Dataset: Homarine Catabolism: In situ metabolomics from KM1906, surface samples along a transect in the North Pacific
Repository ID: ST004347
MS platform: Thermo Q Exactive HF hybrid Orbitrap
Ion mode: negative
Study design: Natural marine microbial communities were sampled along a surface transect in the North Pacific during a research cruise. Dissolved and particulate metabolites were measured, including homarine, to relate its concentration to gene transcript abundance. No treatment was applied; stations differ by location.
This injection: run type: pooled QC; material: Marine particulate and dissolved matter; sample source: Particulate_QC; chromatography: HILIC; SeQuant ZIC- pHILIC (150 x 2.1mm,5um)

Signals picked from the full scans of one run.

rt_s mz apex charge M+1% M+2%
284 152.035 7.8e4 - - -
285 87.044 3.7e5 - - -
285 114.935 1.9e5 - - -
285 212.240 1.5e5 - - -
285 157.011 9.0e4 - - -
285 301.160 6.7e4 - - -
285 63.961 6.0e4 - - -
286 180.094 3.9e5 - - -
286 265.148 8.1e4 - - -
286 178.017 7.4e4 - - -
286 72.992 6.4e4 - - -
286 96.969 5.9e4 - - -
287 197.042 9.5e4 - - -
287 215.092 6.0e4 - - -
287 300.980 5.7e4 - - -
287 185.154 5.4e4 - - -
288 135.035 7.1e4 - - -
288 181.097 5.6e4 - - -
289 65.997 1.0e5 - - -
289 269.249 9.9e4 - - -
289 82.029 8.9e4 - - -
289 74.990 8.8e4 - - -
289 215.082 5.2e4 - - -
290 89.023 3.6e5 - - -
290 178.081 2.1e5 - - -
290 195.906 5.1e4 - - -
291 93.000 2.7e5 - - -
291 203.103 8.4e4 - - -
291 164.035 6.1e4 - - -
293 61.001 1.6e5 - - -
294 114.935 1.8e5 - - -
294 221.154 1.0e5 - - -
294 61.036 7.2e4 - - -
294 253.217 5.7e4 - - -
295 61.017 2.2e5 - - -
295 171.102 8.8e4 - - -
295 326.188 6.4e4 - - -
296 61.017 3.7e5 - - -
296 94.931 1.1e5 - - -
296 292.192 8.5e4 - - -
296 147.044 5.7e4 - - -
297 91.029 1.7e5 - - -
297 212.235 1.6e5 - - -
297 114.935 1.5e5 - - -
297 82.040 1.3e5 - - -
297 132.056 1.3e5 - - -
297 68.013 1.0e5 - - -
298 152.035 7.4e4 - - -
298 128.034 6.4e4 - - -
299 215.092 7.1e4 - - -
299 158.126 6.0e4 - - -
299 159.066 4.1e4 - - -
299 78.973 3.9e4 - - -
300 172.121 1.1e5 - - -
300 80.011 8.2e4 - - -
300 94.997 6.8e4 - - -
300 474.286 6.4e4 - - -
301 251.104 5.8e4 - - -
302 178.017 6.0e4 - - -
302 94.962 5.3e4 - - -
303 114.935 1.9e5 - - -
303 201.113 1.1e5 - - -
303 337.331 7.3e4 - - -
303 312.173 6.5e4 - - -
303 143.071 5.4e4 - - -
304 63.961 4.6e4 - - -
305 227.056 1.8e5 - - -
305 195.906 6.9e4 - - -
305 215.082 5.1e4 - - -
306 129.055 6.3e4 - - -
307 82.040 7.9e4 - - -
308 95.983 1.7e5 - - -
309 107.035 3.0e5 - - -
309 61.017 2.1e5 - - -
309 132.056 1.4e5 - - -
309 146.024 7.0e4 - - -
309 188.093 6.3e4 - - -
310 88.039 6.9e4 - - -
310 212.236 2.9e5 - - -
310 269.946 1.3e5 - - -
310 212.132 1.3e5 - - -
310 348.920 9.3e4 - - -
310 251.104 7.7e4 - - -
311 134.972 8.7e4 - - -
311 103.039 6.7e4 - - -
311 128.034 6.2e4 - - -
311 298.914 6.0e4 - - -
311 81.952 4.3e4 - - -
312 169.017 3.2e5 - - -
312 211.912 3.0e5 - - -
312 424.901 1.6e5 - - -
312 272.884 1.1e5 - - -
312 286.912 1.1e5 - - -
312 94.931 9.8e4 - - -
312 292.892 9.5e4 - - -
313 135.035 7.9e4 - - -
313 123.932 5.1e4 - - -
314 121.029 2.4e5 - - -
314 310.902 1.1e5 - - -
315 93.044 5.7e4 - - -
316 212.017 1.1e5 - - -
316 288.909 8.7e4 - - -
316 112.998 8.7e4 - - -
317 123.055 1.4e5 - - -
317 86.024 1.3e5 - - -
317 61.027 5.9e4 - - -
318 87.044 3.9e5 - - -
320 91.029 3.4e5 - - -
320 82.040 2.8e5 - - -
320 92.024 2.3e5 - - -
320 120.056 2.1e5 - - -
320 68.013 1.7e5 - - -
320 110.035 1.5e5 - - -
320 65.997 1.3e5 - - -
320 124.051 1.2e5 - - -
320 98.024 9.4e4 - - -
320 107.024 7.9e4 - - -
320 215.083 7.4e4 - - -
320 114.019 7.1e4 - - -
320 97.040 6.4e4 - - -
320 72.992 6.0e4 - - -
320 117.018 5.9e4 - - -
321 96.984 2.7e5 - - -
321 253.217 6.6e4 - - -
321 96.969 6.0e4 - - -
322 270.943 1.2e5 - - -
322 117.055 6.5e4 - - -
323 219.175 9.3e4 - - -
323 88.003 5.0e4 - - -
324 235.122 2.7e5 - - -
324 269.249 1.0e5 - - -
325 265.148 9.0e4 - - -
325 227.053 8.5e4 - - -
325 171.102 6.6e4 - - -
325 93.972 6.5e4 - - -
325 276.932 6.3e4 - - -
326 141.000 3.1e5 - - -
327 61.036 6.9e4 - - -
328 114.935 2.0e5 - - -
328 151.039 7.3e4 - - -
328 188.093 6.6e4 - - -
328 156.943 6.2e4 - - -
328 103.039 5.6e4 - - -
329 471.943 1.1e5 - - -
330 152.038 2.7e5 - - -
330 82.040 2.2e5 - - -
330 94.931 1.1e5 - - -
330 82.029 1.0e5 - - -
330 141.030 8.2e4 - - -
330 171.066 6.7e4 - - -
330 72.992 6.6e4 - - -
330 118.040 5.7e4 - - -
330 78.973 5.3e4 - - -
331 61.017 2.2e5 - - -
331 159.077 1.6e5 - - -
331 212.240 1.1e5 - - -
331 214.039 1.0e5 - - -
331 265.158 6.3e4 - - -
331 257.925 4.7e4 - - -
332 92.049 3.4e5 - - -
332 109.040 2.5e5 - - -
332 91.029 1.6e5 - - -
332 132.056 1.6e5 - - -
332 241.218 8.3e4 - - -
332 185.154 4.4e4 - - -
333 140.985 2.5e5 - - -
333 91.039 2.0e5 - - -
333 117.055 5.7e4 - - -
333 94.997 5.7e4 - - -
335 227.052 1.1e5 - - -
335 94.962 4.4e4 - - -
336 112.998 4.9e4 - - -
337 276.103 6.7e4 - - -
337 94.062 5.4e4 - - -
338 114.935 2.1e5 - - -
338 140.062 7.9e4 - - -
338 87.008 6.2e4 - - -
338 165.040 5.0e4 - - -
339 137.940 2.5e5 - - -
339 238.128 1.2e5 - - -
339 68.013 7.6e4 - - -
339 197.050 6.9e4 - - -
339 65.013 6.4e4 - - -
339 115.003 6.0e4 - - -
340 194.030 9.4e4 - - -
340 92.024 7.1e4 - - -
340 93.017 6.4e4 - - -
340 117.928 5.6e4 - - -
340 283.630 5.9e4 - - -
341 239.140 1.7e5 - - -
341 95.068 1.3e5 - - -
342 300.980 7.6e4 - - -
342 188.093 6.5e4 - - -
342 143.071 4.8e4 - - -
343 227.057 1.4e5 - - -
343 157.086 4.4e4 - - -
345 152.035 7.8e4 - - -
345 326.188 5.7e4 - - -
345 134.035 4.6e4 - - -
345 96.008 4.2e4 - - -
